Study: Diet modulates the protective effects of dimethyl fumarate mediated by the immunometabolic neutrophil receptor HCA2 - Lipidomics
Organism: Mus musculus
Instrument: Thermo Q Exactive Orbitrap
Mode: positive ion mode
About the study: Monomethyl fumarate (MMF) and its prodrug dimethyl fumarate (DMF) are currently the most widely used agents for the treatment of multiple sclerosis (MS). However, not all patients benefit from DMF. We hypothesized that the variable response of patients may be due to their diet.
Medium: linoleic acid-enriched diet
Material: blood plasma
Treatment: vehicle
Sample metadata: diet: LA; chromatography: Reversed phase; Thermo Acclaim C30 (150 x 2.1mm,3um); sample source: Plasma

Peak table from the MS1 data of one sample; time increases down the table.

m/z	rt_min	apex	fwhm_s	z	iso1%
2282.747	10.55	1.6e7	11	-	-
2291.733	10.55	1.5e7	14	-	-
2292.235	10.55	1.4e7	11	1	72
1521.368	10.55	9.1e6	14	-	-
1519.959	10.55	7.8e6	14	-	-
1521.330	10.55	6.1e6	14	-	-
2290.729	10.55	4.9e6	14	-	-
380.286	10.55	3.7e6	14	-	-
772.076	10.55	3.1e6	14	-	-
2293.747	10.61	1.4e7	14	1	72
1913.455	10.61	1.1e7	14	1	71
1913.958	10.61	1.1e7	14	1	60
2304.736	10.61	1.1e7	18	1	126
1531.652	10.61	8.5e6	18	2	112
2301.718	10.61	8.1e6	18	-	-
1547.619	10.61	5.7e6	14	-	-
760.719	10.61	5.7e6	18	-	-
1922.431	10.61	4.9e6	18	2	133
1910.940	10.61	4.7e6	14	2	205
1559.183	10.61	3.8e6	20	-	-
1151.360	10.61	3.8e6	14	2	186
824.614	10.61	3.1e6	26	1	58
1561.124	10.61	3.0e6	29	-	-
2305.238	10.66	1.1e7	14	1	55
2329.746	10.66	9.0e6	13	1	95
1935.942	10.66	7.0e6	10	-	-
1924.448	10.66	6.8e6	18	2	174
1926.460	10.66	6.6e6	14	-	-
1544.661	10.66	5.4e6	18	-	-
2314.724	10.66	4.6e6	18	2	167
1162.854	10.66	3.5e6	18	-	-
2697.529	10.66	3.3e6	14	-	-
2686.532	10.66	2.1e6	14	-	-
2353.745	10.72	1.2e7	10	1	73
2340.737	10.72	6.1e6	17	-	-
1949.956	10.72	5.5e6	21	-	-
1562.136	10.72	5.4e6	20	-	-
1938.967	10.72	5.2e6	13	-	-
1949.455	10.72	5.1e6	21	1	102
783.638	10.72	4.9e6	12	-	-
2380.773	10.77	1.3e7	12	-	-
1593.162	10.77	1.1e7	16	-	-
1975.473	10.77	7.2e6	9	1	89
1975.975	10.77	5.7e6	12	-	-
1999.470	10.77	5.6e6	16	2	167
2381.266	10.77	5.4e6	12	-	-
1986.461	10.77	4.5e6	9	-	-
1480.885	10.77	3.8e6	9	1	84
1552.133	10.77	2.6e6	12	1	90
2389.750	10.77	1.4e6	16	2	229
603.534	10.83	1.4e7	19	1	48
792.556	10.83	1.1e7	12	1	53
757.624	10.83	9.2e6	16	1	61
1612.150	10.83	8.3e6	16	1	91
2000.978	10.83	7.6e6	19	-	-
2415.765	10.83	6.9e6	13	2	146
2001.482	10.83	6.4e6	19	1	78
2403.258	10.83	5.6e6	16	1	110
819.583	10.83	4.4e6	16	1	39
2401.758	10.83	4.0e6	16	1	203
2408.782	10.83	3.6e6	13	-	-
2002.990	10.83	2.4e6	16	-	-
1997.460	10.83	2.1e6	16	2	124
2452.773	10.87	1.6e7	13	1	90
2453.270	10.87	1.2e7	13	-	-
820.619	10.87	1.2e7	16	1	59
2025.483	10.87	1.0e7	13	1	81
2024.981	10.87	1.0e7	13	1	110
2012.980	10.87	6.8e6	13	2	133
2011.468	10.87	6.4e6	16	1	126
2427.268	10.87	6.2e6	13	2	182
2432.787	10.87	6.2e6	13	-	-
2451.768	10.87	5.7e6	13	-	-
1226.887	10.87	5.7e6	13	2	90
1609.198	10.87	3.1e6	13	-	-
2439.760	10.87	2.5e6	13	2	221
1617.167	10.87	2.2e6	13	2	258
2015.482	10.87	2.0e6	13	-	-
2421.756	10.87	1.8e6	13	1	132
770.607	10.92	1.4e7	16	1	51
2047.972	10.92	1.2e7	13	1	50
1642.675	10.92	8.6e6	13	-	-
1631.178	10.92	7.9e6	13	2	134
1607.182	10.92	6.7e6	19	-	-
2010.964	10.92	6.1e6	13	-	-
2035.469	10.92	5.1e6	13	2	152
1620.685	10.92	4.3e6	13	-	-
2021.962	10.92	2.4e6	13	2	225
2425.756	10.92	2.2e6	13	-	-
796.619	10.98	1.3e7	16	1	48
848.617	10.98	4.5e6	10	-	-
2383.782	11.04	1.1e7	21	-	-
1990.970	11.04	3.8e6	46	-	-
2395.279	11.04	3.0e6	32	-	-
1964.994	11.09	1.5e7	14	2	226
906.608	11.09	1.4e7	13	1	63
786.721	11.09	1.2e7	20	-	-
1571.980	11.09	1.2e7	16	1	95
1978.483	11.09	1.1e7	16	-	-
718.535	11.09	8.4e6	23	1	42
